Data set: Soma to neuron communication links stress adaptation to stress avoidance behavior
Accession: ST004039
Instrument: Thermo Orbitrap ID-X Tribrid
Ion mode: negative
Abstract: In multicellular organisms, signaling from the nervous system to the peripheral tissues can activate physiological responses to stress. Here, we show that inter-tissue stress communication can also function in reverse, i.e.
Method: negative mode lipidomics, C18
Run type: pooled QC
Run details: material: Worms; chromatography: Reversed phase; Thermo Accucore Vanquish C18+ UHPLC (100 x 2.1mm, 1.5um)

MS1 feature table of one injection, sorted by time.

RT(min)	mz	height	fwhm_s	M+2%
2.77	501.0741	1.8e5	21	-
2.77	323.2590	9.4e4	26	-
2.77	300.2543	5.3e4	12	-
2.77	381.2625	5.2e4	15	-
2.77	439.1097	4.5e4	11	-
2.79	546.2809	1.2e5	11	-
2.79	720.4086	8.8e4	24	-
2.79	589.3227	4.6e4	40	-
2.79	499.2546	4.4e4	12	-
2.79	360.2751	4.4e4	11	-
2.79	415.3061	4.3e4	62	-
2.82	312.2543	2.2e5	11	-
2.82	509.2601	5.6e4	62	-
2.82	324.2543	5.3e4	8	-
2.82	483.3322	5.3e4	61	-
2.82	523.2757	4.6e4	58	-
2.82	346.2595	4.3e4	32	-
2.84	372.2753	1.3e5	12	-
2.84	552.3305	6.0e4	9	-
2.84	702.3980	5.9e4	24	-
2.84	559.2757	5.8e4	59	-
2.87	648.3491	1.9e5	11	-
2.87	304.1663	1.1e5	11	-
2.87	492.3090	8.4e4	9	-
2.87	473.2746	7.7e4	23	-
2.87	607.2969	6.1e4	35	-
2.87	485.2389	6.1e4	47	-
2.87	569.3203	5.5e4	8	-
2.87	545.2966	5.5e4	97	-
2.87	441.2125	5.4e4	125	-
2.87	599.4167	5.3e4	9	-
2.87	513.2701	5.0e4	18	-
2.87	311.1135	4.9e4	40	-
2.87	652.3828	4.8e4	9	-
2.87	254.2204	4.7e4	110	-
2.89	487.2551	2.5e5	15	-
2.89	397.1355	2.0e5	8	-
2.89	515.1261	9.0e4	20	-
2.89	516.1574	8.1e4	15	-
2.89	593.0988	8.0e4	6	-
